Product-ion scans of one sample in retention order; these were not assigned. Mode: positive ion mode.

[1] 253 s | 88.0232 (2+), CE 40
Strong (over 15%): 56.9651 67.5100 76.5152 | Weak (up to 15%): 58.5048 60.0447 70.0652 74.9756 77.0127 79.0179 85.5205 88.0233

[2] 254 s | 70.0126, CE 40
Strong (over 15%): 56.9651 67.5100

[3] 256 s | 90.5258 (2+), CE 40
Strong (over 15%): 56.9651 67.5100 76.5151 | Weak (up to 15%): 58.5048 79.0179 85.5204 88.0232

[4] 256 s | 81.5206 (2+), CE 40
Strong (over 15%): 56.9651 60.9580 67.5100 76.5150 | Weak (up to 15%): 53.0388 58.5049 69.5067 78.5116 85.5206

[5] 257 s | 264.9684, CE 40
Strong (over 15%): 53.0374 56.9650 64.0588 79.9846 108.8964 111.9283 147.8442 201.0069

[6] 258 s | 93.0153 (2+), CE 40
Strong (over 15%): 56.9651 57.0337 60.9579 69.5069 75.0262 78.5118 84.9595 | Weak (up to 15%): 76.5148 87.5167 90.0195 91.0103 100.0157 102.9700 120.9797

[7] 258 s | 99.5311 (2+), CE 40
Strong (over 15%): 56.9651 67.5100 76.5151 79.0178 85.5204 88.0232 97.0077 | Weak (up to 15%): 58.5050 71.0490 72.0443 74.9754 78.9970 97.0285

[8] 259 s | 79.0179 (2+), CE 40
Strong (over 15%): 56.9651 67.5100 76.5151 | Weak (up to 15%): 58.5048 85.5204 88.0232

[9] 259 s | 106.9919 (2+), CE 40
Strong (over 15%): 60.9579 79.0543 88.9526 97.0077 | Weak (up to 15%): 56.9651 71.9295 78.9969 87.9937 88.9902 95.0488 125.0115 125.9609 145.7411 181.4758

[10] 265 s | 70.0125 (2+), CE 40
Strong (over 15%): 56.9651 67.5100 76.5150 | Weak (up to 15%): 50.7821 58.5049 72.0282 74.3421 85.5206 98.9313 115.7620

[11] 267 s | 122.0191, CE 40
Strong (over 15%): 56.9651 61.0399 84.9597 97.0077 102.9703 122.0191 | Weak (up to 15%): 78.9970 85.9631 88.0231 99.0029 105.0030

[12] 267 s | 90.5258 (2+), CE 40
Strong (over 15%): 56.9651 67.5100 76.5151 | Weak (up to 15%): 58.5048 74.9753 79.0177 85.5204 88.0231

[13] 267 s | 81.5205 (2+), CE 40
Strong (over 15%): 56.9651 60.9580 67.5100 76.5150 | Weak (up to 15%): 53.0390 58.5048 69.5067 74.9753 78.5117 85.5205

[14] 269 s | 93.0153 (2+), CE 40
Strong (over 15%): 56.9651 57.0337 60.9580 69.5065 75.0261 78.5118 84.9595 | Weak (up to 15%): 67.5102 76.5153 76.9790 81.0147 87.5169 91.0099 102.9704

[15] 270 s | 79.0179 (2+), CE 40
Strong (over 15%): 56.9650 67.5100 76.5152 | Weak (up to 15%): 58.5048 74.9755 85.5206 88.0232

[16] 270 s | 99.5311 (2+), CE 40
Strong (over 15%): 56.9651 67.5100 76.5151 79.0179 88.0231 97.0077 | Weak (up to 15%): 58.5048 71.0492 72.0444 77.0129 78.9970 85.5204 97.0285

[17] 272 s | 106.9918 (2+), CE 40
Strong (over 15%): 79.0542 88.9525 97.0077 | Weak (up to 15%): 54.9100 56.9650 60.9579 71.9293 73.7600 78.9970 84.4620 124.0142 125.0110 133.9951 147.8281

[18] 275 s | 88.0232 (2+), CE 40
Strong (over 15%): 56.9651 67.5100 76.5152 | Weak (up to 15%): 58.5049 70.0652 77.0131 79.0178 85.5205 88.0231

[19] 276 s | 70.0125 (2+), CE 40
Strong (over 15%): 56.9651 67.5100 76.5151 | Weak (up to 15%): 56.1536 58.5049 85.5204 111.0208

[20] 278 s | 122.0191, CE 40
Strong (over 15%): 56.9651 84.9597 97.0076 102.9703 122.0191 | Weak (up to 15%): 60.9868 61.0399 78.9970 105.0030

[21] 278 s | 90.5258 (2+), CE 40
Strong (over 15%): 56.9651 67.5100 76.5151 | Weak (up to 15%): 58.5048 79.0179 85.5205 88.0231

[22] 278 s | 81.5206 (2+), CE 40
Strong (over 15%): 56.9651 60.9579 67.5100 76.5152 | Weak (up to 15%): 53.0390 58.5049 69.5069 74.9755 78.5118 85.5207 97.0077

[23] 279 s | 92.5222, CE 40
Strong (over 15%): 56.9651 60.9580 84.9597 | Weak (up to 15%): 57.0339 58.9611 64.9549 75.0262 81.0144

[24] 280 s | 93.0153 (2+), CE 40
Strong (over 15%): 56.9650 57.0337 60.9580 69.5066 75.0262 78.5117 84.9596 91.0103 | Weak (up to 15%): 58.0293 60.5016 67.5103 81.0144 90.0198 102.9704

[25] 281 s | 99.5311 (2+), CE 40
Strong (over 15%): 56.9651 67.5101 76.5151 79.0177 88.0231 97.0077 | Weak (up to 15%): 55.0182 58.5048 71.0492 72.0443 77.0126 85.5203 86.0180 97.0285

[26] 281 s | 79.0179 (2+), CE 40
Strong (over 15%): 56.9651 67.5100 76.5151 | Weak (up to 15%): 58.5048 74.9755 85.5204

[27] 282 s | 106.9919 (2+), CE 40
Strong (over 15%): 60.9579 79.0543 88.9528 97.0077 | Weak (up to 15%): 56.9650 71.9295 78.9970 79.0730 84.0935 98.8397 124.9734 125.0116 126.3138 181.5169

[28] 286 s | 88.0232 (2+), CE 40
Strong (over 15%): 56.9651 67.5100 76.5152 | Weak (up to 15%): 58.5049 77.0129 79.0179 85.5205 86.0180 88.0233

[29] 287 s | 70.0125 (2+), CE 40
Strong (over 15%): 56.9651 67.5099 76.5151 | Weak (up to 15%): 51.1362 74.9757 85.5206

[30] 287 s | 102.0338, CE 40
Strong (over 15%): 56.9651 84.9597 | Weak (up to 15%): 55.0545 60.0447 60.9580 71.9519 79.0179 85.0284 88.0232 97.0076

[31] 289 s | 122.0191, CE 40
Strong (over 15%): 56.9651 84.9597 102.9704 122.0191 | Weak (up to 15%): 61.0399 78.9970 85.9631 95.0495 97.0077 99.0028 105.0031

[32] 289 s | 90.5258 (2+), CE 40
Strong (over 15%): 56.9650 67.5100 76.5150 | Weak (up to 15%): 58.5049 79.0179 85.5204 88.0231

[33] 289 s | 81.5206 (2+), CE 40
Strong (over 15%): 56.9651 60.9580 67.5100 76.5151 | Weak (up to 15%): 53.0388 58.5049 69.5066 78.5119 85.5207 97.0078

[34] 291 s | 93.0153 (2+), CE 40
Strong (over 15%): 56.9651 57.0338 60.9580 69.5066 75.0261 78.5117 84.9597 | Weak (up to 15%): 63.4351 67.5100 76.5154 86.7620 90.0198 97.2962 102.9700

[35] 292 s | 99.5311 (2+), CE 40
Strong (over 15%): 56.9651 67.5100 76.5151 79.0179 85.5204 88.0232 97.0078 | Weak (up to 15%): 56.0497 58.5049 71.0490 72.0444 77.0127 78.9970 97.0286

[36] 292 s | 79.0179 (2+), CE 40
Strong (over 15%): 56.9651 67.5100 76.5151 | Weak (up to 15%): 58.5048 85.5205 88.0230

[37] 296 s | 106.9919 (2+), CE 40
Strong (over 15%): 60.9580 79.0546 88.9527 97.0077 | Weak (up to 15%): 54.1330 56.9181 56.9651 60.9866 78.9970 83.5221 125.0114 125.9610 176.9006 184.7276

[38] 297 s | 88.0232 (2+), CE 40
Strong (over 15%): 56.9651 67.5100 76.5152 | Weak (up to 15%): 58.5048 70.0652 79.0179 85.5206 88.0233

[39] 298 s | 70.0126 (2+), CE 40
Strong (over 15%): 56.9651 67.5100 76.5153 | Weak (up to 15%): 75.2960 85.5205

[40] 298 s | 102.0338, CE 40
Strong (over 15%): 56.9651 84.9597 | Weak (up to 15%): 55.0546 60.0446 60.9580 71.9520 79.0179 85.0286 88.0231 91.0102

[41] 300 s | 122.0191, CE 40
Strong (over 15%): 56.9651 84.9595 102.9701 122.0191 | Weak (up to 15%): 61.0399 85.9630 97.0074 99.0028 105.0030

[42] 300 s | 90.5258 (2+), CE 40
Strong (over 15%): 56.9651 67.5100 76.5151 | Weak (up to 15%): 58.5048 79.0179 85.5204 88.0232

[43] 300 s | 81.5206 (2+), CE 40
Strong (over 15%): 56.9651 60.9580 67.5100 76.5151 | Weak (up to 15%): 53.0390 58.5047 69.5064 78.5117 85.5204 97.0074

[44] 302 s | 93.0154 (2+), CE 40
Strong (over 15%): 56.9651 60.9580 69.5065 78.5118 81.0141 84.9597 | Weak (up to 15%): 57.0336 63.7735 67.5100 75.0260 76.1128 76.5154 90.0195 102.9704

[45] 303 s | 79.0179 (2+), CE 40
Strong (over 15%): 56.9651 67.5100 76.5151 | Weak (up to 15%): 58.5048 79.0177 85.5204 88.0232

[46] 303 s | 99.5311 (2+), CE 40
Strong (over 15%): 56.0498 56.9651 67.5100 76.5151 79.0178 88.0231 97.0077 | Weak (up to 15%): 55.0546 58.5048 72.0444 78.9970 82.0651 85.5205 97.0285

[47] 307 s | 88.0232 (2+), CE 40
Strong (over 15%): 56.9651 67.5100 76.5152 | Weak (up to 15%): 58.5048 70.0653 79.0179 85.5206 88.0234

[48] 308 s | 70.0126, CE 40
Strong (over 15%): 56.9651 67.5100 | Weak (up to 15%): 58.5049

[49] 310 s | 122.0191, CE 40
Strong (over 15%): 56.9651 84.9598 102.9705 122.0192 | Weak (up to 15%): 61.0399 85.9633 97.0078 99.0035 105.0031

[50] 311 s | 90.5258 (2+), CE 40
Strong (over 15%): 56.9651 67.5100 76.5151 | Weak (up to 15%): 58.5048 79.0179 85.5206 88.0232

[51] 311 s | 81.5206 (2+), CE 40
Strong (over 15%): 56.9651 60.9580 67.5101 76.5151 | Weak (up to 15%): 53.0390 58.5049 69.5067 78.5118 85.5203 97.0077

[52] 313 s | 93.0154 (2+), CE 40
Strong (over 15%): 56.9651 57.0338 60.9581 69.5065 78.5117 84.9597 | Weak (up to 15%): 67.5099 75.0260 76.5151 90.0196 91.0103 95.0491 102.9701 122.2868

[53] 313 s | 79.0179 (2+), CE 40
Strong (over 15%): 56.9651 67.5100 76.5152 | Weak (up to 15%): 58.5049 85.5206 88.0231 97.0078

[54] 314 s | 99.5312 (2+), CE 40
Strong (over 15%): 56.0498 56.9651 67.5100 76.5151 79.0179 88.0231 97.0077 | Weak (up to 15%): 58.5049 72.0445 77.0126 78.9970 82.0651 85.5207 97.0282

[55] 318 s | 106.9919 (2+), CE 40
Strong (over 15%): 56.9651 60.9580 88.9527 97.0077 | Weak (up to 15%): 69.4098 71.9295 78.9970 79.0543 88.9902 124.0153 124.9739 125.0116 125.9608 130.0610

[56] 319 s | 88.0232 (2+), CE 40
Strong (over 15%): 56.9651 67.5099 76.5152 | Weak (up to 15%): 58.5049 70.0652 79.0179 85.5205 86.0183 88.0231

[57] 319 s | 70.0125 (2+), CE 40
Strong (over 15%): 56.9651 67.5100 76.5151 | Weak (up to 15%): 57.2214 60.5454 85.5204

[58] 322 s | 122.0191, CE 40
Strong (over 15%): 56.9651 84.9597 97.0077 102.9704 122.0190 | Weak (up to 15%): 61.0399 99.0032 105.0032

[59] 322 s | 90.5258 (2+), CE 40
Strong (over 15%): 56.9650 67.5100 76.5151 | Weak (up to 15%): 58.5048 74.9753 79.0179 85.5206 88.0231

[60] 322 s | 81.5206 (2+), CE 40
Strong (over 15%): 56.9651 60.9580 67.5100 76.5151 | Weak (up to 15%): 53.0389 58.5048 69.5065 78.5117 85.5206

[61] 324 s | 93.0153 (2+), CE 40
Strong (over 15%): 56.9651 60.9580 69.5064 75.0259 78.5117 84.9595 | Weak (up to 15%): 57.0338 76.5154 87.5170 91.0103 102.9704 120.9807 134.4700 155.2415

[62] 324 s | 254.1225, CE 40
Strong (over 15%): 52.5272 52.5700 60.7318 68.9188 84.1401 84.9594 126.5348

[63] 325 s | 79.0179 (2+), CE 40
Strong (over 15%): 56.9651 67.5100 76.5151 | Weak (up to 15%): 58.5048 74.9754 85.5204 88.0231

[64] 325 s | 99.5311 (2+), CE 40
Strong (over 15%): 56.9651 67.5100 76.5151 79.0179 88.0231 97.0076 | Weak (up to 15%): 56.0497 58.5049 71.0491 72.0443 77.0126 78.9970 85.5206 97.0284

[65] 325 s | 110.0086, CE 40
Strong (over 15%): 56.9652 79.0180 88.0232 97.0081

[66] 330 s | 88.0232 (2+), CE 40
Strong (over 15%): 56.9651 67.5100 76.5152 | Weak (up to 15%): 58.5049 70.0652 79.0179 85.5205 88.0233

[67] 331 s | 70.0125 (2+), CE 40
Strong (over 15%): 56.9651 67.5100 76.5151 | Weak (up to 15%): 56.9885 58.5049 63.3139 85.4873 85.5207 95.1771 97.7181 131.2074

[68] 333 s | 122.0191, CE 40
Strong (over 15%): 56.9651 61.0398 84.9597 97.0077 102.9704 122.0191 | Weak (up to 15%): 78.9973 79.0179 88.0231 95.0492 99.0035 105.0031

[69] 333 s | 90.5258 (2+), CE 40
Strong (over 15%): 56.9651 67.5100 76.5151 | Weak (up to 15%): 58.5048 79.0179 85.5206 88.0232

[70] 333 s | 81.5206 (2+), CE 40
Strong (over 15%): 56.9651 60.9580 67.5100 76.5151 | Weak (up to 15%): 53.0390 58.5049 69.5067 78.5118 85.5205

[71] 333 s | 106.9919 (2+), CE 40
Strong (over 15%): 60.9580 65.0058 79.0543 88.9525 97.0077 125.0116 | Weak (up to 15%): 56.9651 60.9833 61.5827 78.9970 83.5231 84.0148 92.0121 154.1564

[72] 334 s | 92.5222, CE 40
Strong (over 15%): 56.9651 57.0337 60.9580 84.9598 | Weak (up to 15%): 58.9612 64.9546 75.0262 87.9747 90.0197 91.0102

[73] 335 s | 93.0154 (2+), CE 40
Strong (over 15%): 56.9651 60.9580 69.5067 75.0259 78.5117 84.9597 | Weak (up to 15%): 57.0338 64.9548 76.5154 76.9787 87.5170 90.0199 91.0102 102.9704

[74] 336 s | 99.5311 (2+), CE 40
Strong (over 15%): 56.9651 67.5100 76.5151 79.0179 88.0231 | Weak (up to 15%): 56.0497 58.5048 71.0492 72.0444 79.5198 85.5206 97.0077 97.0285

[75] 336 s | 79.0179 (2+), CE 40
Strong (over 15%): 56.9651 67.5100 76.5152 | Weak (up to 15%): 58.5048 85.5206

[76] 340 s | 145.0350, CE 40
Strong (over 15%): 56.9651 84.9597 102.9702 122.0191 | Weak (up to 15%): 85.0284 85.9631 97.0076 99.0029 105.0032 116.9663 120.9807 121.9661

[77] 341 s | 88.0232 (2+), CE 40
Strong (over 15%): 56.9651 67.5100 76.5152 | Weak (up to 15%): 58.5048 60.0447 70.0652 74.9756 77.0129 79.0178 85.5204 86.0183 88.0231

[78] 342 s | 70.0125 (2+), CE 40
Strong (over 15%): 56.9651 67.5100 76.5150 | Weak (up to 15%): 56.0526 58.5048 59.1733 74.9756 84.0936 85.5206 113.3438

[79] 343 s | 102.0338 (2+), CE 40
Strong (over 15%): 56.9651 67.5100 76.5152 79.0179 84.9596 88.0231 | Weak (up to 15%): 55.0546 58.5048 60.0448 60.9579 85.0285 85.5205 97.0285 120.9804

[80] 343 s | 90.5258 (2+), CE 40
Strong (over 15%): 56.9651 67.5100 76.5151 | Weak (up to 15%): 58.5048 79.0178 85.5206 88.0232

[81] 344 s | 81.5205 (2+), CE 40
Strong (over 15%): 56.9651 67.5100 76.5151 | Weak (up to 15%): 58.5048 59.5213 60.9580 69.5064 71.0291 74.9753 78.5114 85.5202 88.0231

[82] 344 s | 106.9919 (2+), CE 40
Strong (over 15%): 56.9650 79.0542 88.9528 97.0078 | Weak (up to 15%): 60.0592 60.9578 125.9610 138.3364 145.7483 172.1846

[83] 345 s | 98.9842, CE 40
Strong (over 15%): 56.9651 79.0179 88.0231 98.9841 | Weak (up to 15%): 71.0490 87.0039 97.0076 97.0285

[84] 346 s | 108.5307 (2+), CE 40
Strong (over 15%): 55.0546 56.9651 67.5100 76.5149 79.0180 85.5206 88.0231 | Weak (up to 15%): 56.8915 77.0129 86.0063 88.0040 90.9474 97.0083 116.0017

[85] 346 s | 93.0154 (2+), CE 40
Strong (over 15%): 56.9651 60.9580 69.5064 71.0291 78.5116 80.0344 84.9597 | Weak (up to 15%): 57.0338 60.5013 68.5266 81.0141 87.5166 90.0198 102.9701

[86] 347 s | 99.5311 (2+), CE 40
Strong (over 15%): 56.9651 67.5101 76.5151 79.0178 85.5206 88.0232 | Weak (up to 15%): 58.5049 71.0492 72.0445 77.0127 86.0180 87.0041 97.0082 97.0285

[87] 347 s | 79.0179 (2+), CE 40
Strong (over 15%): 56.9651 67.5100 76.5152 | Weak (up to 15%): 58.5049 74.9757 79.0177 85.5205 88.0234

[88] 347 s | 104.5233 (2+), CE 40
Strong (over 15%): 56.9651 58.0654 60.0810 60.9580 61.0398 67.5100 69.5067 76.5151 78.5118 84.9597 86.9929 123.0140 | Weak (up to 15%): 79.0179 91.0104

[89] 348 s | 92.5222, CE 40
Strong (over 15%): 56.9651 58.9611 60.9580 | Weak (up to 15%): 57.0337 59.9612 63.0083 71.0291 72.0277 78.0130 78.9730 79.0133 81.0144 84.9596 90.0198

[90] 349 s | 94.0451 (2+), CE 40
Strong (over 15%): 71.0291 80.0344 | Weak (up to 15%): 56.9650 59.5213 60.9578 62.0240 64.9549 67.5100 68.5265 71.5048 71.5296 72.0279 77.5319 80.5349

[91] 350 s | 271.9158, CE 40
Strong (over 15%): 50.3331 52.0088 56.1077 63.6049 71.9098 84.9598 109.6065 172.5720

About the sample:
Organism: Canis lupus familiaris
Instrument: Thermo Q Exactive Orbitrap
Run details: material: serum; chromatography: Reversed phase; ACE Excel 2 C18-PFP (100 x 2.1mm, 2um)
Study: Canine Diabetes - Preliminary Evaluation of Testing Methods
